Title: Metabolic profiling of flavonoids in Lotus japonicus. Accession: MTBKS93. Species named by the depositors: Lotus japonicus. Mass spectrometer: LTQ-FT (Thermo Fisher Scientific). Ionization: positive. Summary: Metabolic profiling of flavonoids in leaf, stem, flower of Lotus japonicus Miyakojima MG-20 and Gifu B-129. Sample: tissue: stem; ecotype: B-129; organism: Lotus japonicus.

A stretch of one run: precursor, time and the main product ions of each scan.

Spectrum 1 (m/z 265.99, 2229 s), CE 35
<peaks>
249.10   100
</peaks>

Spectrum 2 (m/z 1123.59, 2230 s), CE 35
<peaks>
994.56   7
995.64   5
1037.53   3
1038.61   3
1065.58   100
1066.60   65
1067.64   18
1095.70   2
1096.51   3
1105.66   23
1106.72   14
1107.72   4
</peaks>

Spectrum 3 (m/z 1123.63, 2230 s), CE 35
<peaks>
994.60   6
995.54   4
1037.57   3
1038.53   2
1065.59   100
1066.59   58
1067.62   19
1095.59   4
1096.66   3
1105.66   21
1106.65   15
1107.71   4
</peaks>

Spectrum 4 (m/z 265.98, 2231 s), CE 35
<peaks>
249.03   100
</peaks>

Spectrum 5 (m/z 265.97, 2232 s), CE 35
<peaks>
249.04   100
</peaks>

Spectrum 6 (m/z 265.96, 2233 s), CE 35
<peaks>
234.99   2
249.00   100
</peaks>

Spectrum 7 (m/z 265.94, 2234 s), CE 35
<peaks>
205.03   2
234.99   3
249.02   100
</peaks>

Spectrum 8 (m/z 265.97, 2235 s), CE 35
<peaks>
205.03   3
234.98   4
249.04   100
</peaks>

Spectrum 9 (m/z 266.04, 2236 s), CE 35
<peaks>
205.04   2
235.04   3
249.07   100
</peaks>

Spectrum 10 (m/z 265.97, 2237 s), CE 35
<peaks>
205.07   2
235.04   3
249.07   100
</peaks>

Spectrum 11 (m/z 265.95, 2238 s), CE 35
<peaks>
205.07   2
234.85   4
249.05   100
</peaks>

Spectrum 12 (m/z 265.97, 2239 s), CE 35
<peaks>
205.06   3
234.88   5
249.07   100
</peaks>

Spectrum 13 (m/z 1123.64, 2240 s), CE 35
<peaks>
863.49   2
994.61   5
995.63   6
1037.53   3
1038.65   3
1065.67   100
1066.64   62
1067.62   19
1095.67   3
1096.66   3
1105.62   26
1106.68   17
1107.65   5
</peaks>

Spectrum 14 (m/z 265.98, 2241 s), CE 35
<peaks>
205.09   2
234.97   3
249.07   100
</peaks>

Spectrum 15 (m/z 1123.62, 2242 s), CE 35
<peaks>
863.44   3
994.64   8
995.65   4
1037.69   4
1038.76   2
1065.66   100
1066.63   57
1067.71   18
1095.67   3
1096.67   2
1105.68   25
1106.73   16
1107.70   5
</peaks>

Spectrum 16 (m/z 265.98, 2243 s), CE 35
<peaks>
234.98   3
249.02   100
</peaks>

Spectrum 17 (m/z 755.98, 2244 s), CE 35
<peaks>
251.20   3
279.15   3
311.26   21
323.23   20
325.21   12
340.97   9
345.17   3
353.11   3
365.09   3
377.25   3
389.16   3
401.26   4
419.20   3
505.16   3
523.13   17
541.07   18
559.06   98
589.10   29
673.33   4
691.15   7
720.24   9
720.87   100
</peaks>

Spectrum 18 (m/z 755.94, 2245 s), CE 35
<peaks>
291.10   3
311.22   17
323.15   20
325.19   14
335.27   3
340.93   9
345.13   3
353.16   5
364.99   2
377.19   2
443.28   3
487.11   2
504.90   2
523.12   17
541.04   16
559.07   100
588.97   28
601.03   3
690.46   2
691.13   8
720.87   95
</peaks>

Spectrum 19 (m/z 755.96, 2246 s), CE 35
<peaks>
279.21   3
311.18   20
323.14   20
325.14   13
335.15   3
341.14   8
345.07   3
353.19   3
365.16   3
377.11   2
401.22   3
419.11   2
443.14   3
505.21   3
523.13   14
541.08   18
559.13   97
583.12   2
588.98   31
691.07   6
720.86   100
</peaks>

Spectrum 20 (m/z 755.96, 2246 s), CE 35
<peaks>
279.25   3
291.22   2
311.16   16
323.25   20
325.11   11
335.22   2
340.97   7
345.14   3
353.26   4
377.14   2
401.16   2
505.11   2
523.07   16
541.13   19
559.06   100
571.15   2
588.99   26
690.93   6
720.88   95
</peaks>

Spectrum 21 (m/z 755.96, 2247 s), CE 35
<peaks>
251.21   2
291.30   3
311.14   18
323.23   19
325.27   15
335.17   2
341.06   6
344.99   2
353.27   3
365.07   2
377.25   2
401.11   2
443.23   2
523.14   15
541.09   18
559.05   96
583.03   3
588.97   27
673.30   3
690.69   3
691.32   3
720.84   100
</peaks>

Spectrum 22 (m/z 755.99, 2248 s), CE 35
<peaks>
279.33   2
311.21   18
323.23   23
325.25   10
327.01   2
335.16   3
341.05   6
345.10   2
353.28   3
365.19   3
377.12   3
401.36   3
419.16   2
505.17   4
523.03   12
541.03   14
559.08   87
589.01   27
655.07   2
690.94   7
720.87   100
</peaks>

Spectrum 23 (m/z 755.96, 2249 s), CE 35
<peaks>
279.27   2
291.29   3
311.19   21
323.27   23
325.23   14
335.24   3
340.97   8
353.11   4
365.16   2
377.23   2
401.24   4
443.12   4
455.18   2
505.04   3
523.09   16
541.21   17
559.06   98
589.07   28
673.21   2
690.92   9
720.81   100
721.87   2
</peaks>

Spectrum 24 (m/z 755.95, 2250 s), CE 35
<peaks>
279.15   3
291.17   3
311.16   21
323.25   21
325.27   15
335.36   4
340.97   9
344.93   3
353.16   3
365.10   4
377.26   2
401.24   4
443.13   3
505.19   5
523.20   18
541.02   21
559.04   94
583.13   2
589.09   30
691.12   8
720.87   100
721.89   3
</peaks>

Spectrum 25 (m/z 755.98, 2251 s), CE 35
<peaks>
291.22   2
311.20   16
323.22   19
325.15   13
335.25   3
340.99   7
345.08   4
353.15   2
377.15   4
401.23   4
419.25   2
443.19   2
523.21   16
541.06   20
559.02   99
588.96   30
601.11   2
690.81   5
720.81   100
721.83   3
</peaks>

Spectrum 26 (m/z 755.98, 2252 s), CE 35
<peaks>
279.27   4
291.36   2
311.25   19
323.15   19
325.28   16
335.25   3
341.15   9
345.03   4
353.29   3
365.18   3
377.17   3
401.26   3
443.15   3
505.09   3
523.07   17
541.11   20
559.10   100
588.98   23
601.08   2
691.05   8
720.29   10
720.90   88
</peaks>

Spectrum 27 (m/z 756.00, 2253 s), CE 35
<peaks>
279.15   3
291.17   2
311.26   16
323.17   17
325.22   15
335.23   3
340.99   8
345.17   3
353.15   3
377.23   3
419.16   3
443.13   3
505.16   3
523.00   17
541.22   19
559.02   98
588.92   31
600.81   2
673.14   3
690.99   7
720.81   100
722.01   3
</peaks>

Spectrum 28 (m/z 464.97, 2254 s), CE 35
<peaks>
303.10   100
304.00   3
</peaks>

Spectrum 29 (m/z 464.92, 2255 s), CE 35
<peaks>
303.06   100
304.21   2
</peaks>

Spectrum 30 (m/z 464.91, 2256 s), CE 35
<peaks>
303.08   100
304.15   2
</peaks>

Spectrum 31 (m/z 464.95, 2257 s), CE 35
<peaks>
303.09   100
303.99   3
</peaks>

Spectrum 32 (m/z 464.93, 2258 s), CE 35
<peaks>
303.11   100
304.11   3
</peaks>

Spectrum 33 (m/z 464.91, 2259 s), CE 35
<peaks>
303.15   100
304.15   3
</peaks>

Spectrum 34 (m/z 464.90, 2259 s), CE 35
<peaks>
303.13   100
</peaks>

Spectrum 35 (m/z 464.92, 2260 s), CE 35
<peaks>
303.05   100
304.12   3
</peaks>

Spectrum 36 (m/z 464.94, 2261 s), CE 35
<peaks>
303.11   100
304.05   3
</peaks>

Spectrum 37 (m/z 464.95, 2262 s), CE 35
<peaks>
303.14   100
</peaks>

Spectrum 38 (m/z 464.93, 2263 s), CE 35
<peaks>
303.06   100
304.09   2
</peaks>

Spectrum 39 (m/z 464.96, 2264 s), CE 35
<peaks>
303.06   100
304.09   2
</peaks>

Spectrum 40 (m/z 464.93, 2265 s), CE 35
<peaks>
303.15   100
</peaks>

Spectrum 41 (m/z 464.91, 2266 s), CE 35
<peaks>
303.09   100
</peaks>

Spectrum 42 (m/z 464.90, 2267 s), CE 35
<peaks>
303.13   100
</peaks>

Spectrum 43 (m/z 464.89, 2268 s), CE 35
<peaks>
303.08   100
</peaks>

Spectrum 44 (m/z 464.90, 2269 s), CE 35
<peaks>
303.08   100
304.09   2
</peaks>

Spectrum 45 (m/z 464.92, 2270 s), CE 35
<peaks>
303.09   100
304.06   4
</peaks>

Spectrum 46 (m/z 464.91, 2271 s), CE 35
<peaks>
303.08   100
</peaks>

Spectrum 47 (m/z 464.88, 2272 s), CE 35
<peaks>
303.07   100
304.11   2
</peaks>

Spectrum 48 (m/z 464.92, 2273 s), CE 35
<peaks>
303.15   100
</peaks>

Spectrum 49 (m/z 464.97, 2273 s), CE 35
<peaks>
303.08   100
304.16   3
</peaks>

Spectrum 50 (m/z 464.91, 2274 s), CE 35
<peaks>
303.05   100
</peaks>

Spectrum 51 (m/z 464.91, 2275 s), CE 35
<peaks>
303.09   100
</peaks>

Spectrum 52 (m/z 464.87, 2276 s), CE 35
<peaks>
303.08   100
</peaks>

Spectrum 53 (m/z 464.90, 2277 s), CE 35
<peaks>
303.09   100
304.06   3
</peaks>

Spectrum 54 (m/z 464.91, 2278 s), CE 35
<peaks>
303.14   100
</peaks>

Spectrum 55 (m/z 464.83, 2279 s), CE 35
<peaks>
303.07   100
</peaks>

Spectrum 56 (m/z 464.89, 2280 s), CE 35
<peaks>
303.06   100
</peaks>

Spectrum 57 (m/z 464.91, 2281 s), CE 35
<peaks>
303.11   100
</peaks>

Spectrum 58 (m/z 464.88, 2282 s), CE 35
<peaks>
303.09   100
304.13   2
</peaks>

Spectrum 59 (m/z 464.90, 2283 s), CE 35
<peaks>
303.12   100
304.12   2
</peaks>

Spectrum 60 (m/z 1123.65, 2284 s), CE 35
<peaks>
898.60   2
994.59   7
995.58   4
1037.66   4
1038.62   2
1065.65   100
1066.61   57
1067.63   20
1095.63   5
1105.65   23
1106.66   14
1107.64   6
</peaks>

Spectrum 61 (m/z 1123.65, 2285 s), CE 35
<peaks>
994.63   9
995.59   4
1037.59   2
1038.56   3
1065.60   100
1066.65   55
1067.58   20
1095.57   2
1096.64   2
1105.65   23
1106.68   17
1107.74   5
</peaks>

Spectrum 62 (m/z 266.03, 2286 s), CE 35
<peaks>
249.01   100
</peaks>

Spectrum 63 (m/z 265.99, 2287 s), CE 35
<peaks>
249.01   100
</peaks>
